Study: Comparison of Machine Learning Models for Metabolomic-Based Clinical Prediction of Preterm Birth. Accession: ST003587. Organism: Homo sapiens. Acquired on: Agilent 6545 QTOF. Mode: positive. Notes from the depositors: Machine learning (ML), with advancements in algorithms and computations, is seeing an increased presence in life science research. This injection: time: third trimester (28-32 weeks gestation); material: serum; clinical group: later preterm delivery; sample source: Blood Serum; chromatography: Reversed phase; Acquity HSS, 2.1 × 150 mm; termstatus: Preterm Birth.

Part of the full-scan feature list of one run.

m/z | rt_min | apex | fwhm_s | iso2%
222.133 | 1.24 | 7.5e2 | 3 | -
250.127 | 1.24 | 7.3e2 | 3 | -
227.102 | 1.24 | 7.2e2 | 3 | -
184.107 | 1.24 | 6.7e2 | 2 | -
386.200 | 1.24 | 6.7e2 | 2 | -
254.124 | 1.24 | 6.2e2 | 2 | -
171.113 | 1.24 | 6.1e2 | 4 | -
162.076 | 1.24 | 6.1e2 | 2 | -
176.128 | 1.24 | 6.0e2 | 3 | -
252.987 | 1.24 | 5.9e2 | 4 | -
56.049 | 1.24 | 5.6e2 | 3 | -
246.134 | 1.24 | 5.4e2 | 4 | -
297.013 | 1.24 | 5.4e2 | 4 | -
574.292 | 1.24 | 5.4e2 | 2 | -
359.044 | 1.24 | 5.4e2 | 2 | -
269.112 | 1.24 | 5.2e2 | 2 | -
179.081 | 1.24 | 5.1e2 | 5 | -
243.137 | 1.24 | 5.0e2 | 3 | -
185.041 | 1.24 | 5.0e2 | 8 | -
326.179 | 1.24 | 5.0e2 | 2 | -
221.094 | 1.24 | 4.9e2 | 3 | -
315.190 | 1.24 | 4.9e2 | 3 | -
405.025 | 1.24 | 4.8e2 | 3 | -
339.139 | 1.24 | 4.6e2 | 2 | -
212.128 | 1.24 | 4.4e2 | 3 | -
312.197 | 1.24 | 4.2e2 | 3 | -
264.109 | 1.24 | 4.1e2 | 2 | -
268.959 | 1.24 | 4.0e2 | 4 | -
232.117 | 1.25 | 2.6e3 | 3 | -
158.117 | 1.25 | 2.5e3 | 3 | -
180.101 | 1.25 | 2.3e3 | 4 | -
344.132 | 1.25 | 2.1e3 | 3 | -
208.154 | 1.25 | 2.1e3 | 3 | -
166.085 | 1.25 | 2.0e3 | 4 | -
305.119 | 1.25 | 1.9e3 | 6 | -
204.123 | 1.25 | 1.9e3 | 4 | -
154.085 | 1.25 | 1.8e3 | 6 | -
124.076 | 1.25 | 1.8e3 | 5 | -
215.138 | 1.25 | 1.7e3 | 3 | -
318.118 | 1.25 | 1.6e3 | 2 | -
269.087 | 1.25 | 1.6e3 | 3 | -
244.126 | 1.25 | 1.6e3 | 3 | -
215.175 | 1.25 | 1.5e3 | 3 | -
153.040 | 1.25 | 1.5e3 | 3 | -
298.176 | 1.25 | 1.5e3 | 3 | -
307.185 | 1.25 | 1.4e3 | 2 | -
217.097 | 1.25 | 1.3e3 | 5 | -
191.018 | 1.25 | 1.3e3 | 3 | -
170.091 | 1.25 | 1.2e3 | 3 | -
96.044 | 1.25 | 1.2e3 | 2 | -
312.109 | 1.25 | 1.1e3 | 4 | -
114.055 | 1.25 | 1.1e3 | 2 | -
100.075 | 1.25 | 1.1e3 | 5 | -
198.112 | 1.25 | 1.1e3 | 3 | -
242.100 | 1.25 | 1.0e3 | 6 | -
139.075 | 1.25 | 1.0e3 | 4 | -
138.091 | 1.25 | 1.0e3 | 3 | -
200.127 | 1.25 | 9.9e2 | 4 | -
146.117 | 1.25 | 9.9e2 | 5 | -
201.123 | 1.25 | 9.7e2 | 3 | -
268.139 | 1.25 | 8.9e2 | 2 | -
216.122 | 1.25 | 8.8e2 | 3 | -
284.098 | 1.25 | 8.8e2 | 3 | -
308.132 | 1.25 | 8.6e2 | 3 | -
305.082 | 1.25 | 8.5e2 | 3 | -
227.139 | 1.25 | 8.4e2 | 3 | -
116.106 | 1.25 | 8.3e2 | 4 | -
210.111 | 1.25 | 8.3e2 | 4 | -
206.138 | 1.25 | 8.1e2 | 3 | -
247.129 | 1.25 | 7.0e2 | 3 | -
234.132 | 1.25 | 6.9e2 | 4 | -
357.164 | 1.25 | 6.7e2 | 2 | -
204.086 | 1.25 | 6.5e2 | 3 | -
218.137 | 1.25 | 6.3e2 | 4 | -
199.075 | 1.25 | 5.8e2 | 4 | -
232.086 | 1.25 | 5.6e2 | 8 | -
310.146 | 1.25 | 5.6e2 | 3 | -
275.073 | 1.25 | 5.5e2 | 4 | -
245.063 | 1.25 | 5.5e2 | 6 | -
400.216 | 1.25 | 5.4e2 | 2 | -
224.063 | 1.25 | 5.4e2 | 4 | -
228.122 | 1.25 | 5.4e2 | 3 | -
261.144 | 1.25 | 5.3e2 | 3 | -
170.117 | 1.25 | 5.2e2 | 4 | -
190.143 | 1.25 | 5.2e2 | 3 | -
375.009 | 1.25 | 5.1e2 | 2 | -
326.242 | 1.25 | 4.7e2 | 3 | -
152.107 | 1.25 | 4.7e2 | 4 | -
245.149 | 1.25 | 4.6e2 | 3 | -
224.090 | 1.25 | 4.5e2 | 4 | -
128.106 | 1.25 | 4.4e2 | 3 | -
203.033 | 1.25 | 4.2e2 | 3 | -
350.107 | 1.25 | 4.1e2 | 1 | -
115.050 | 1.25 | 4.0e2 | 1 | -
205.030 | 1.25 | 4.0e2 | 4 | -
110.059 | 1.25 | 1.3e3 | 5 | -
236.998 | 1.25 | 1.2e3 | 5 | -
124.508 | 1.25 | 9.7e2 | 6 | -
224.127 | 1.25 | 9.0e2 | 5 | -
219.017 | 1.25 | 8.6e2 | 8 | -
